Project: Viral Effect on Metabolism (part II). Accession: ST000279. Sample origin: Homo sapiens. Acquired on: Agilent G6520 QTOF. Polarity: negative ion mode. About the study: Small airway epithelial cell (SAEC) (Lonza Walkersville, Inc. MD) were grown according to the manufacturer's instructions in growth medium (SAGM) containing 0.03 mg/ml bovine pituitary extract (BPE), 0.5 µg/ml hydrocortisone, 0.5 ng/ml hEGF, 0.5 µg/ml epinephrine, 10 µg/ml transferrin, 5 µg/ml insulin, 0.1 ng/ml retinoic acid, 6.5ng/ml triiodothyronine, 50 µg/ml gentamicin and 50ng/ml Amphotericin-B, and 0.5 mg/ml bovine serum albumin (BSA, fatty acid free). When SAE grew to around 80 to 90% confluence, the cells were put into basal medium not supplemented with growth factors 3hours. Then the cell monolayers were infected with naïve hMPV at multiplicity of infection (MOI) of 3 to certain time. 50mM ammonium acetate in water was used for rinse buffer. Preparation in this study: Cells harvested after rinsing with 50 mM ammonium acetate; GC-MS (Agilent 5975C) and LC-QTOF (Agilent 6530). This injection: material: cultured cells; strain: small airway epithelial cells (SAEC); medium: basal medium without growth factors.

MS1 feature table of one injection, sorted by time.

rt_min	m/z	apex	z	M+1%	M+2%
0.20	341.026	7.9e2	-	-	-
0.21	194.054	8.8e2	-	-	-
0.25	365.104	9.6e2	-	-	-
0.26	352.041	7.9e2	-	-	-
0.28	185.157	7.4e2	-	-	-
0.33	263.043	1.6e3	-	-	-
0.33	234.922	7.6e2	-	-	-
0.33	315.251	7.4e2	-	-	-
0.36	291.101	1.3e3	-	-	-
0.40	419.240	8.2e2	-	-	-
0.40	94.980	8.0e2	-	-	-
0.43	165.020	1.1e3	-	-	-
0.43	307.015	1.1e3	-	-	-
0.45	156.952	1.0e3	-	-	-
0.50	341.024	9.5e2	-	-	-
0.50	344.987	9.5e2	-	-	-
0.50	186.975	9.1e2	-	-	-
0.51	138.022	8.1e2	-	-	-
0.51	263.100	7.9e2	-	-	-
0.53	271.014	8.9e2	-	-	-
0.55	254.220	7.6e2	-	-	-
0.56	312.990	8.4e2	-	-	-
0.60	210.925	1.2e3	-	-	-
0.60	344.983	1.1e3	-	-	-
0.61	235.042	8.2e2	-	-	-
0.61	287.099	7.4e2	-	-	-
0.66	220.065	1.2e3	-	-	-
0.68	366.052	8.0e2	-	-	-
0.70	257.045	7.6e2	-	-	-
0.71	271.010	9.0e2	-	-	-
0.71	194.057	8.7e2	-	-	-
0.75	261.058	1.5e3	-	-	-
0.75	344.990	1.1e3	-	-	-
0.76	194.937	1.2e3	-	-	-
0.78	265.026	7.6e2	-	-	-
0.80	192.071	9.9e2	-	-	-
0.80	186.975	8.4e2	-	-	-
0.81	269.246	1.3e3	-	-	-
0.81	416.268	1.0e3	-	-	-
0.83	265.149	1.2e3	-	-	-
0.83	165.024	1.1e3	-	-	-
0.83	234.051	9.0e2	-	-	-
0.83	352.034	7.7e2	-	-	-
0.85	261.056	1.3e3	-	-	-
0.85	188.939	9.6e2	-	-	-
0.88	194.986	1.1e3	-	-	-
0.88	312.987	8.5e2	-	-	-
0.90	311.168	1.5e3	1	31	-
0.90	212.074	1.1e3	-	-	-
0.90	183.006	1.1e3	-	-	-
0.93	419.234	7.4e2	-	-	-
0.95	388.813	9.0e2	-	-	-
0.95	354.851	7.9e2	-	-	-
0.95	958.969	7.7e2	-	-	-
0.95	607.388	7.5e2	-	-	-
0.96	265.147	1.2e3	-	-	-
1.00	194.057	1.1e3	-	-	-
1.00	326.019	7.4e2	-	-	-
1.01	344.988	1.1e3	-	-	-
1.01	287.099	8.9e2	-	-	-
1.01	286.048	8.5e2	-	-	-
1.03	594.962	1.4e3	-	-	-
1.03	194.985	9.4e2	-	-	-
1.05	234.048	1.3e3	-	-	-
1.06	352.035	9.9e2	-	-	-
1.06	244.988	8.7e2	-	-	-
1.08	194.932	1.2e3	-	-	-
1.08	186.973	9.7e2	-	-	-
1.08	257.239	9.6e2	-	-	-
1.08	447.270	9.5e2	-	-	-
1.08	271.014	8.5e2	-	-	-
1.10	307.013	1.4e3	-	-	-
1.10	386.818	9.0e2	-	-	-
1.10	336.898	8.1e2	-	-	-
1.13	183.008	1.1e3	-	-	-
1.15	194.935	1.2e3	-	-	-
1.15	341.026	1.1e3	-	-	-
1.16	210.923	9.3e2	-	-	-
1.18	265.025	1.0e3	-	-	-
1.18	294.982	7.7e2	-	-	-
1.20	344.984	1.0e3	-	-	-
1.20	414.250	7.5e2	-	-	-
1.21	827.985	1.6e3	-	-	-
1.21	255.377	1.5e3	-	-	-
1.21	855.981	1.4e3	-	-	-
1.21	279.232	1.4e3	-	-	-
1.21	1083.990	1.3e3	-	-	-
1.21	1031.978	1.2e3	1	99	-
1.21	297.153	1.1e3	-	-	-
1.21	282.252	9.7e2	-	-	-
1.21	254.219	9.2e2	-	-	-
1.21	941.004	8.7e2	-	-	-
1.21	145.033	8.5e2	-	-	-
1.21	1078.119	8.3e2	-	-	-
1.21	1022.066	8.0e2	-	-	-
1.21	144.992	7.8e2	-	-	-
1.21	257.236	7.8e2	-	-	-
1.23	285.265	7.6e2	-	-	-
1.25	269.245	1.1e3	-	-	-
1.25	249.974	9.8e2	-	-	-
1.26	334.142	9.9e2	-	-	-
1.26	257.046	9.7e2	-	-	-
1.26	432.263	9.2e2	-	-	-
1.28	271.011	1.2e3	-	-	-
1.28	185.154	8.8e2	-	-	-
1.30	383.117	7.9e2	-	-	-
1.31	269.044	1.2e3	-	-	-
1.33	444.971	1.4e3	-	-	-
1.33	347.012	9.6e2	-	-	-
1.35	248.051	1.1e3	-	-	-
1.36	580.961	8.7e2	-	-	-
1.38	344.980	1.3e3	-	-	-
1.38	352.855	1.0e3	-	-	-
1.38	414.252	7.6e2	1	37	-
1.40	312.984	9.9e2	-	-	-
1.41	165.021	1.0e3	-	-	-
1.41	194.057	1.0e3	-	-	-
1.48	210.923	1.2e3	-	-	-
1.48	419.237	7.5e2	-	-	-
1.50	258.925	1.0e3	-	-	-
1.50	286.047	9.2e2	-	-	-
1.50	390.811	7.5e2	-	-	-
1.51	258.920	1.2e3	-	-	-
1.51	433.287	1.0e3	-	-	-
1.53	234.046	1.0e3	-	-	-
1.55	394.974	1.3e3	-	-	-
1.55	114.926	7.9e2	-	-	-
1.55	432.265	7.5e2	-	-	-
1.56	344.987	1.2e3	-	-	-
1.56	212.075	9.8e2	-	-	-
1.56	354.853	7.6e2	-	-	-
1.56	254.140	7.5e2	-	-	-
1.58	183.007	1.2e3	-	-	-
1.60	571.496	1.4e3	1	38	41
1.60	626.547	1.3e3	-	-	-
1.60	623.572	1.2e3	-	-	-
1.60	627.559	1.2e3	1	46	33
1.60	585.338	1.0e3	-	-	-
1.60	116.999	8.4e2	-	-	-
1.60	212.072	8.2e2	-	-	-
1.60	591.582	7.7e2	-	-	-
1.61	563.550	1.4e3	1	54	-
1.61	535.518	9.2e2	1	41	-
1.61	595.541	8.4e2	-	-	-
1.61	165.026	8.4e2	-	-	-
1.63	205.160	1.0e3	-	-	-
1.63	386.815	8.9e2	-	-	-
1.65	402.312	1.6e3	-	-	-
1.65	308.295	1.2e3	-	-	-
1.66	269.043	1.5e3	-	-	-
1.66	269.249	1.3e3	-	-	-
1.66	265.026	9.7e2	-	-	-
1.66	287.102	8.8e2	-	-	-
1.68	307.015	1.1e3	-	-	-
1.68	233.153	8.1e2	-	-	-
1.68	158.126	8.0e2	-	-	-
1.70	235.045	8.9e2	-	-	-
1.73	623.368	1.6e3	-	-	-
1.73	565.328	1.6e3	-	-	-
1.73	263.104	1.6e3	-	-	-
1.73	428.266	1.4e3	-	-	-
1.73	647.362	1.4e3	-	-	-
1.73	286.049	1.2e3	-	-	-
1.73	539.313	1.1e3	-	-	-
1.73	669.358	1.0e3	-	-	-
1.73	254.025	9.9e2	-	-	-
1.73	644.346	9.9e2	-	-	-
1.73	677.366	9.0e2	-	-	-
1.73	393.152	8.5e2	-	-	-
1.75	215.036	1.6e3	-	-	-
1.75	633.391	1.6e3	-	-	-
1.75	773.464	1.6e3	-	-	-
1.75	460.286	1.6e3	-	-	-
1.75	757.429	1.5e3	1	46	-
1.75	501.261	1.4e3	-	-	-
1.75	289.119	1.4e3	-	-	-
1.75	618.346	1.2e3	-	-	-
1.75	545.289	1.2e3	-	-	-
1.75	688.387	1.1e3	-	-	-
1.75	538.321	1.1e3	-	-	-
1.75	234.052	1.0e3	-	-	-
1.75	390.131	1.0e3	-	-	-
1.75	619.345	1.0e3	-	-	-
1.75	606.339	9.8e2	-	-	-
1.75	456.262	9.6e2	-	-	-
1.75	765.426	9.4e2	1	73	-
1.75	692.354	8.7e2	-	-	-
1.75	289.073	8.4e2	-	-	-
1.75	405.224	8.3e2	-	-	-
1.75	645.350	8.0e2	-	-	-
1.75	604.339	7.4e2	-	-	-
1.76	455.122	1.2e3	-	-	-
1.76	495.279	1.2e3	-	-	-
1.76	271.011	1.2e3	-	-	-
1.76	775.434	1.2e3	1	47	-
1.76	316.062	1.2e3	-	-	-
1.76	636.355	1.2e3	-	-	-
1.76	383.123	1.1e3	-	-	-
1.76	629.363	1.1e3	-	-	-
1.76	423.095	9.9e2	-	-	-
1.76	679.361	9.5e2	-	-	-
1.76	306.149	9.3e2	-	-	-
1.76	369.105	9.2e2	-	-	-
1.76	532.293	8.9e2	-	-	-
1.76	837.431	8.8e2	-	-	-
1.76	559.300	8.6e2	-	-	-
1.76	484.244	7.9e2	-	-	-
1.76	699.417	7.6e2	-	-	-
1.76	232.060	7.5e2	-	-	-
1.76	178.046	7.5e2	-	-	-
1.76	235.113	7.4e2	-	-	-
1.78	486.255	1.6e3	-	-	-
1.78	625.387	1.5e3	-	-	-
1.78	500.261	1.5e3	-	-	-
1.78	430.250	1.4e3	-	-	-
1.78	636.360	1.3e3	-	-	-
1.78	445.258	1.2e3	-	-	-
1.78	347.093	1.2e3	-	-	-
1.78	423.277	1.2e3	-	-	-
1.78	350.112	1.2e3	-	-	-
1.78	603.345	1.1e3	-	-	-
1.78	369.098	1.1e3	-	-	-
1.78	556.318	1.1e3	-	-	-
1.78	785.412	1.0e3	-	-	-
1.78	271.020	9.6e2	-	-	-
1.78	277.052	9.5e2	-	-	-
1.78	555.298	9.2e2	-	-	-
1.78	611.339	8.9e2	-	-	-
1.78	397.143	8.0e2	-	-	-
1.78	643.364	7.6e2	-	-	-
1.78	443.094	7.4e2	-	-	-
1.80	494.287	1.4e3	-	-	-
1.80	350.109	1.4e3	-	-	-
1.80	593.336	1.3e3	-	-	-
1.80	574.312	1.2e3	-	-	-
1.80	457.286	1.2e3	-	-	-
1.80	542.301	1.2e3	-	-	-
1.80	541.295	1.1e3	-	-	-
1.80	364.236	1.1e3	-	-	-
1.80	341.031	1.1e3	-	-	-
1.80	201.025	1.0e3	-	-	-
1.80	537.328	1.0e3	-	-	-
1.80	454.239	9.7e2	-	-	-
1.80	469.263	9.5e2	-	-	-
1.80	544.296	9.0e2	-	-	-
1.80	217.099	8.1e2	-	-	-
1.80	145.033	8.0e2	-	-	-
1.80	525.285	8.0e2	-	-	-
1.80	595.274	7.4e2	-	-	-
1.81	490.291	1.5e3	-	-	-
1.81	531.288	1.4e3	-	-	-
1.81	486.248	1.4e3	-	-	-
1.81	276.051	1.3e3	-	-	-
1.81	441.104	1.1e3	-	-	-
1.81	575.312	9.9e2	-	-	-
1.81	429.256	9.8e2	-	-	-
1.81	502.340	9.7e2	-	-	-
1.81	312.989	9.4e2	-	-	-
1.81	528.282	9.4e2	-	-	-
1.81	811.415	8.8e2	-	-	-
1.81	375.196	8.7e2	-	-	-
1.81	318.262	8.4e2	-	-	-
1.81	706.380	7.6e2	-	-	-
1.83	261.128	1.5e3	-	-	-
1.83	132.997	1.5e3	-	-	-
1.83	257.047	1.4e3	-	-	-
1.83	194.939	1.3e3	-	-	-
1.83	650.421	1.3e3	-	-	-
1.83	134.973	1.0e3	-	-	-
1.83	498.270	1.0e3	-	-	-
1.83	666.334	9.4e2	-	-	-
1.83	195.037	7.9e2	-	-	-
1.85	194.982	1.0e3	-	-	-
1.85	220.888	8.5e2	-	-	-
1.85	693.364	8.3e2	-	-	-
1.85	278.152	8.2e2	-	-	-
1.85	544.306	7.9e2	-	-	-
1.86	1062.019	8.6e2	-	-	-
1.86	276.222	7.7e2	-	-	-
1.88	418.258	1.5e3	-	-	-
1.88	516.294	1.2e3	-	-	-
1.88	196.996	1.1e3	-	-	-
1.88	392.238	9.5e2	-	-	-
1.88	500.275	7.4e2	-	-	-
1.90	600.383	1.5e3	-	-	-
1.90	511.304	1.5e3	1	51	-
1.90	495.271	1.5e3	-	-	-
1.90	450.305	1.4e3	-	-	-
1.90	563.350	1.3e3	-	-	-
1.90	174.957	1.2e3	-	-	-
1.90	548.284	1.1e3	-	-	-
1.90	584.332	1.0e3	-	-	-
1.90	620.303	9.9e2	-	-	-
1.91	444.247	1.6e3	-	-	-
1.91	445.272	1.4e3	-	-	-
1.91	406.250	1.3e3	-	-	-
1.91	540.314	1.3e3	-	-	-
1.91	611.343	7.5e2	-	-	-
1.93	624.405	1.4e3	-	-	-
1.93	490.298	1.4e3	-	-	-
1.93	621.346	1.4e3	-	-	-
1.93	436.283	1.1e3	-	-	-
1.93	519.299	9.6e2	-	-	-
1.93	627.367	9.5e2	-	-	-
1.93	456.262	8.7e2	-	-	-
1.93	643.352	7.7e2	-	-	-
1.93	443.279	7.7e2	-	-	-
1.95	230.986	1.5e3	-	-	-
1.95	565.322	1.4e3	-	-	-
1.95	364.240	1.3e3	-	-	-
1.95	477.329	1.3e3	-	-	-
1.95	531.298	1.3e3	-	-	-
1.95	415.279	1.1e3	-	-	-
1.95	405.313	8.7e2	-	-	-
1.95	504.293	8.3e2	-	-	-
1.95	255.088	8.3e2	-	-	-
1.96	477.319	1.2e3	-	-	-
1.96	501.284	1.2e3	-	-	-
1.96	537.336	1.2e3	-	-	-
1.96	158.126	1.1e3	-	-	-
1.96	623.338	9.0e2	-	-	-
1.96	392.247	8.9e2	-	-	-
1.96	429.262	8.2e2	-	-	-
1.98	603.352	1.3e3	-	-	-
1.98	655.413	9.2e2	-	-	-
1.98	278.155	7.5e2	-	-	-
2.00	404.306	1.3e3	-	-	-
2.00	223.026	1.2e3	-	-	-
2.00	430.247	1.0e3	-	-	-
2.00	239.068	9.3e2	-	-	-
2.00	403.315	8.8e2	-	-	-
2.00	367.213	8.4e2	-	-	-
2.00	652.603	7.6e2	-	-	-
2.01	267.106	1.7e3	-	-	-
2.01	654.578	1.6e3	1	52	-
2.03	310.309	1.2e3	-	-	-
2.03	915.597	1.0e3	1	49	-
2.03	394.365	8.9e2	-	-	-
2.05	352.320	1.2e3	-	-	-
2.05	586.343	1.1e3	-	-	-
2.05	150.990	9.7e2	-	-	-
2.05	337.494	8.1e2	-	-	-
2.05	365.355	7.5e2	-	-	-
2.06	350.308	1.6e3	-	-	-
2.06	563.343	1.0e3	-	-	-
2.06	311.170	8.4e2	-	-	-
2.08	254.091	1.1e3	-	-	-
2.08	474.906	8.2e2	-	-	-
2.10	354.853	1.3e3	-	-	-
2.10	479.005	1.3e3	-	-	-
2.10	428.345	1.2e3	-	-	-
2.10	480.999	1.0e3	-	-	-
2.10	388.819	1.0e3	-	-	-
2.11	546.934	1.4e3	-	-	-
2.11	365.264	1.4e3	-	-	-
2.11	463.003	1.3e3	-	-	-
2.11	479.012	1.3e3	-	-	-
2.11	388.814	1.2e3	-	-	-
2.11	532.918	1.1e3	-	-	-
2.11	75.009	1.1e3	-	-	-
2.11	470.911	1.1e3	-	-	-
2.11	526.982	1.0e3	-	-	-
2.11	560.944	8.6e2	-	-	-
2.11	225.066	8.2e2	-	-	-
2.13	510.976	1.6e3	-	-	-
2.13	436.953	1.2e3	-	-	-
2.13	516.961	1.1e3	-	-	-
2.13	386.817	1.1e3	-	-	-
2.13	254.095	1.0e3	-	-	-
2.13	438.950	9.3e2	-	-	-
2.13	550.925	9.3e2	-	-	-
2.13	534.917	9.1e2	-	-	-
2.13	219.174	8.4e2	-	-	-
2.15	496.970	1.4e3	-	-	-
2.15	534.911	1.1e3	-	-	-
2.15	472.912	1.0e3	-	-	-
2.15	269.250	1.0e3	-	-	-
2.16	352.854	1.3e3	-	-	-
2.16	528.973	1.0e3	-	-	-
2.18	132.936	1.6e3	-	-	-
2.18	90.986	1.1e3	-	-	-
2.18	341.110	8.0e2	-	-	-
2.20	210.916	1.6e3	-	-	-
2.20	368.325	1.5e3	-	-	-
2.20	228.931	1.3e3	-	-	-
2.20	60.993	1.2e3	-	-	-
2.20	192.903	1.1e3	-	-	-
2.20	294.900	1.1e3	-	-	-
2.20	354.987	1.1e3	-	-	-
2.20	275.002	1.0e3	-	-	-
2.21	347.012	1.5e3	-	-	-
2.21	277.010	1.4e3	-	-	-
2.21	324.292	1.3e3	-	-	-
2.21	165.031	1.1e3	-	-	-
2.21	391.084	1.1e3	-	-	-
2.21	502.946	1.0e3	-	-	-
2.21	376.971	9.8e2	-	-	-
2.21	220.887	9.5e2	-	-	-
2.21	546.926	9.1e2	-	-	-
2.21	299.056	8.9e2	-	-	-
